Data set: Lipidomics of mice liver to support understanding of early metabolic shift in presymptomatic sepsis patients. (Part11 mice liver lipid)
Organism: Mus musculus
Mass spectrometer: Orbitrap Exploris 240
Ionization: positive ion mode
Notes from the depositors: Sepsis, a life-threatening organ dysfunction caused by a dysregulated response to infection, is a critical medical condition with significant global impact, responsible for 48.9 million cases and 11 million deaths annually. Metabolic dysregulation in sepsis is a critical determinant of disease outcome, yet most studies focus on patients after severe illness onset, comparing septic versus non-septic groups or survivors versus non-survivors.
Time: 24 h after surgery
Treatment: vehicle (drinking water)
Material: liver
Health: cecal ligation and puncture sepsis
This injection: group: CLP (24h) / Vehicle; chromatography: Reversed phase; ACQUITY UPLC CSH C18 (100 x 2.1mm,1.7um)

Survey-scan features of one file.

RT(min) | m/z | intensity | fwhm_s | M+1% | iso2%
1.33 | 650.265 | 2.4e5 | 3 | - | -
1.33 | 600.468 | 1.9e5 | 5 | - | -
1.33 | 538.308 | 1.7e5 | 3 | - | -
1.33 | 291.232 | 1.7e5 | 4 | - | -
1.34 | 634.291 | 1.3e6 | 3 | 32 | -
1.34 | 580.292 | 8.2e5 | 4 | 30 | -
1.34 | 302.305 | 7.8e5 | 3 | 18 | -
1.34 | 534.295 | 3.9e5 | 3 | - | -
1.34 | 606.295 | 3.8e5 | 3 | - | -
1.34 | 357.240 | 3.3e5 | 3 | - | -
1.34 | 602.275 | 2.7e5 | 3 | - | -
1.34 | 285.221 | 2.5e5 | 4 | - | -
1.34 | 380.316 | 2.1e5 | 3 | - | -
1.34 | 515.313 | 2.1e5 | 3 | - | -
1.34 | 632.254 | 2.0e5 | 4 | - | -
1.34 | 225.131 | 1.6e5 | 18 | - | -
1.36 | 354.300 | 1.1e6 | 6 | - | -
1.36 | 570.458 | 2.4e5 | 15 | 51 | -
1.37 | 310.246 | 1.2e6 | 5 | - | -
1.37 | 382.331 | 7.3e5 | 5 | 26 | -
1.37 | 368.316 | 3.7e5 | 5 | - | -
1.37 | 556.442 | 3.3e5 | 3 | 27 | -
1.39 | 426.358 | 2.0e6 | 4 | 25 | -
1.40 | 512.416 | 3.3e5 | 5 | - | -
1.40 | 526.431 | 3.2e5 | 12 | - | -
1.40 | 402.358 | 2.3e5 | 3 | - | -
1.40 | 412.863 | 2.1e5 | 10 | - | -
1.41 | 467.125 | 2.1e6 | 3 | - | -
1.41 | 225.043 | 2.0e6 | 4 | - | -
1.41 | 494.173 | 1.7e6 | 3 | 46 | 26
1.41 | 429.089 | 1.3e6 | 4 | 44 | 19
1.41 | 248.059 | 1.1e6 | 3 | - | -
1.41 | 301.058 | 1.1e6 | 4 | 28 | -
1.41 | 227.022 | 7.7e5 | 3 | - | -
1.41 | 528.393 | 6.7e5 | 4 | - | -
1.41 | 207.033 | 6.0e5 | 4 | - | -
1.41 | 476.275 | 4.3e5 | 4 | - | -
1.41 | 482.405 | 4.2e5 | 11 | - | -
1.41 | 623.063 | 3.9e5 | 3 | - | -
1.41 | 375.095 | 3.7e5 | 3 | - | -
1.41 | 552.196 | 3.6e5 | 4 | - | -
1.41 | 462.146 | 3.5e5 | 3 | - | -
1.41 | 227.448 | 2.5e5 | 4 | - | -
1.41 | 258.097 | 2.4e5 | 8 | - | -
1.41 | 548.371 | 2.2e5 | 3 | - | -
1.41 | 241.074 | 2.0e5 | 5 | - | -
1.41 | 540.448 | 2.0e5 | 5 | - | -
1.41 | 614.484 | 1.9e5 | 16 | - | -
1.41 | 242.121 | 1.9e5 | 30 | - | -
1.41 | 832.505 | 1.8e5 | 9 | - | -
1.42 | 300.061 | 2.0e6 | 4 | - | -
1.42 | 548.301 | 1.1e6 | 4 | 40 | -
1.42 | 342.337 | 8.7e5 | 4 | 34 | -
1.42 | 256.300 | 8.3e5 | 3 | - | -
1.42 | 203.086 | 8.1e5 | 4 | - | -
1.42 | 576.332 | 7.3e5 | 3 | 44 | -
1.42 | 449.115 | 5.3e5 | 4 | - | -
1.42 | 300.145 | 4.3e5 | 126 | - | -
1.42 | 436.282 | 3.8e5 | 5 | - | -
1.42 | 506.173 | 2.7e5 | 2 | - | -
1.42 | 553.196 | 2.6e5 | 4 | - | -
1.42 | 469.393 | 2.6e5 | 5 | - | -
1.42 | 250.038 | 2.5e5 | 4 | - | -
1.42 | 226.042 | 2.4e5 | 5 | - | -
1.42 | 341.109 | 2.2e5 | 3 | - | -
1.42 | 274.274 | 2.1e5 | 23 | - | -
1.42 | 283.030 | 1.8e5 | 6 | - | -
1.42 | 229.001 | 1.8e5 | 5 | - | -
1.42 | 616.463 | 1.7e5 | 11 | - | -
1.43 | 468.389 | 3.4e5 | 5 | - | -
1.43 | 303.232 | 2.4e5 | 5 | - | -
1.44 | 439.303 | 3.2e5 | 3 | - | -
1.44 | 399.311 | 2.6e5 | 3 | - | -
1.44 | 438.379 | 2.1e5 | 21 | - | -
1.45 | 636.423 | 2.1e5 | 4 | - | -
1.45 | 583.324 | 2.1e5 | 3 | - | -
1.46 | 425.266 | 8.4e5 | 6 | 27 | -
1.46 | 441.240 | 8.3e5 | 5 | 27 | -
1.46 | 403.284 | 5.1e5 | 5 | 27 | -
1.46 | 487.352 | 4.9e5 | 3 | 24 | -
1.46 | 424.363 | 2.6e5 | 4 | - | -
1.46 | 487.237 | 2.5e5 | 3 | 26 | -
1.48 | 526.314 | 2.4e5 | 3 | - | -
1.49 | 502.291 | 2.1e5 | 4 | - | -
1.50 | 368.352 | 9.8e5 | 4 | 25 | -
1.50 | 387.205 | 2.1e5 | 3 | - | -
1.50 | 363.310 | 2.0e5 | 3 | - | -
1.51 | 523.097 | 5.1e5 | 3 | 50 | 36
1.51 | 540.124 | 4.0e5 | 3 | 46 | 32
1.51 | 324.290 | 3.8e5 | 3 | 20 | -
1.51 | 568.155 | 1.9e5 | 3 | 53 | 35
1.52 | 420.311 | 4.1e5 | 7 | 25 | -
1.52 | 548.371 | 2.0e5 | 5 | 32 | -
1.54 | 412.379 | 3.7e5 | 3 | 32 | -
1.54 | 319.284 | 1.8e5 | 4 | - | -
1.55 | 355.070 | 4.7e5 | 3 | 30 | 19
1.56 | 654.332 | 1.0e6 | 4 | 34 | 10
1.56 | 710.394 | 4.6e5 | 4 | 41 | 11
1.56 | 682.364 | 4.3e5 | 3 | 41 | -
1.56 | 637.305 | 3.0e5 | 4 | 36 | -
1.59 | 510.356 | 7.7e5 | 5 | 27 | 6
1.60 | 311.258 | 3.5e5 | 5 | 22 | -
1.63 | 259.206 | 1.2e6 | 3 | 20 | -
1.65 | 377.266 | 9.9e5 | 3 | 25 | -
1.65 | 439.237 | 7.7e5 | 3 | 27 | 5
1.65 | 790.637 | 6.7e5 | 3 | 43 | 11
1.65 | 504.390 | 5.9e5 | 3 | 31 | -
1.65 | 481.314 | 5.8e5 | 3 | 30 | -
1.65 | 739.530 | 4.6e5 | 3 | 44 | -
1.65 | 762.606 | 3.7e5 | 3 | 45 | -
1.65 | 532.421 | 3.6e5 | 4 | 35 | -
1.65 | 507.225 | 3.1e5 | 3 | 22 | -
1.65 | 393.241 | 3.0e5 | 3 | 24 | -
1.65 | 219.174 | 2.8e5 | 11 | - | -
1.65 | 441.321 | 2.7e5 | 3 | 33 | -
1.65 | 381.300 | 2.0e5 | 3 | - | -
1.65 | 476.358 | 2.0e5 | 3 | 26 | -
1.65 | 518.405 | 1.9e5 | 3 | 27 | -
1.65 | 355.284 | 1.8e5 | 3 | 17 | -
1.65 | 263.237 | 1.8e5 | 3 | - | -
1.65 | 755.503 | 1.8e5 | 2 | - | -
1.65 | 337.274 | 1.7e5 | 3 | - | -
1.67 | 468.309 | 1.9e5 | 4 | - | -
1.68 | 352.285 | 1.9e5 | 3 | 24 | -
1.70 | 568.155 | 1.7e5 | 3 | 46 | 35
1.71 | 650.439 | 3.5e5 | 6 | 37 | 10
1.71 | 505.087 | 1.8e5 | 4 | 49 | 35
1.71 | 523.097 | 1.7e5 | 7 | 48 | 32
1.73 | 377.266 | 5.0e5 | 3 | - | -
1.73 | 462.313 | 2.6e5 | 4 | 29 | -
1.73 | 393.241 | 2.1e5 | 3 | - | -
1.79 | 464.410 | 6.0e5 | 3 | 30 | 5
1.81 | 382.368 | 1.1e6 | 4 | 27 | 3
1.81 | 358.368 | 1.8e5 | 4 | 27 | -
1.83 | 300.290 | 5.5e5 | 3 | 20 | -
1.85 | 428.374 | 3.3e5 | 5 | 24 | -
1.87 | 523.097 | 3.9e5 | 4 | 45 | 34
1.90 | 546.353 | 8.5e5 | 4 | 26 | 5
1.90 | 608.324 | 4.0e5 | 5 | 29 | -
1.90 | 662.322 | 2.6e5 | 4 | - | -
1.92 | 427.303 | 5.8e5 | 3 | 24 | -
1.92 | 387.310 | 2.6e5 | 4 | 22 | -
1.92 | 450.379 | 2.0e5 | 3 | - | -
1.95 | 326.305 | 2.2e5 | 4 | - | -
1.97 | 255.211 | 2.0e6 | 4 | 17 | -
1.97 | 550.387 | 6.1e5 | 5 | - | -
1.98 | 298.347 | 1.8e6 | 4 | 26 | -
1.99 | 297.082 | 1.9e6 | 4 | 20 | -
1.99 | 281.053 | 1.1e6 | 4 | - | -
1.99 | 214.918 | 4.3e5 | 82 | - | -
1.99 | 610.238 | 3.4e5 | 5 | - | -
1.99 | 540.447 | 3.0e5 | 5 | - | -
1.99 | 285.221 | 2.4e5 | 10 | - | -
2.00 | 375.094 | 2.1e6 | 3 | 18 | -
2.00 | 299.062 | 1.9e6 | 4 | 25 | -
2.00 | 225.043 | 1.8e6 | 4 | - | -
2.00 | 224.063 | 9.6e5 | 3 | - | -
2.00 | 225.061 | 9.1e5 | 3 | - | -
2.00 | 581.188 | 8.6e5 | 3 | - | -
2.00 | 504.306 | 7.9e5 | 5 | - | -
2.00 | 248.059 | 7.0e5 | 4 | - | -
2.00 | 503.108 | 6.2e5 | 5 | - | -
2.00 | 227.022 | 6.0e5 | 4 | - | -
2.00 | 626.215 | 3.9e5 | 5 | - | -
2.00 | 566.277 | 3.2e5 | 4 | - | -
2.01 | 203.086 | 1.7e6 | 4 | - | -
2.01 | 227.450 | 3.7e5 | 5 | - | -
2.01 | 580.192 | 3.1e5 | 5 | - | -
2.01 | 536.165 | 2.3e5 | 7 | - | -
2.02 | 367.194 | 7.4e5 | 3 | - | -
2.02 | 523.324 | 6.7e5 | 3 | - | -
2.02 | 435.182 | 5.6e5 | 3 | - | -
2.04 | 518.369 | 1.7e6 | 3 | 33 | -
2.04 | 546.400 | 1.1e6 | 3 | - | -
2.04 | 574.432 | 9.9e5 | 3 | - | -
2.04 | 438.379 | 2.0e5 | 17 | - | -
2.06 | 415.237 | 2.9e5 | 3 | - | -
2.06 | 321.242 | 2.0e5 | 3 | - | -
2.08 | 350.892 | 2.0e5 | 5 | - | -
2.10 | 282.905 | 3.1e5 | 7 | - | -
2.10 | 452.394 | 1.6e5 | 9 | - | -
2.13 | 714.605 | 2.0e6 | 7 | 51 | 11
2.13 | 742.636 | 1.3e6 | 7 | 48 | -
2.13 | 741.640 | 2.8e5 | 3 | - | -
2.13 | 567.176 | 2.8e5 | 6 | 34 | -
2.13 | 729.625 | 2.2e5 | 5 | - | -
2.13 | 629.147 | 1.8e5 | 5 | - | -
2.15 | 483.226 | 1.2e6 | 5 | 23 | -
2.15 | 499.189 | 5.9e5 | 5 | 23 | -
2.15 | 236.168 | 2.6e5 | 6 | - | -
2.16 | 713.511 | 1.3e6 | 3 | 33 | 11
2.16 | 313.274 | 1.0e6 | 4 | 26 | -
2.16 | 735.485 | 7.5e5 | 3 | 44 | 34
2.16 | 331.284 | 7.2e5 | 4 | 25 | -
2.16 | 683.544 | 6.8e5 | 3 | 35 | -
2.16 | 515.396 | 5.2e5 | 4 | - | -
2.16 | 371.240 | 4.9e5 | 7 | 28 | -
2.16 | 769.471 | 4.5e5 | 3 | 49 | -
2.16 | 399.259 | 4.4e5 | 5 | 31 | -
2.16 | 369.240 | 4.3e5 | 4 | 17 | -
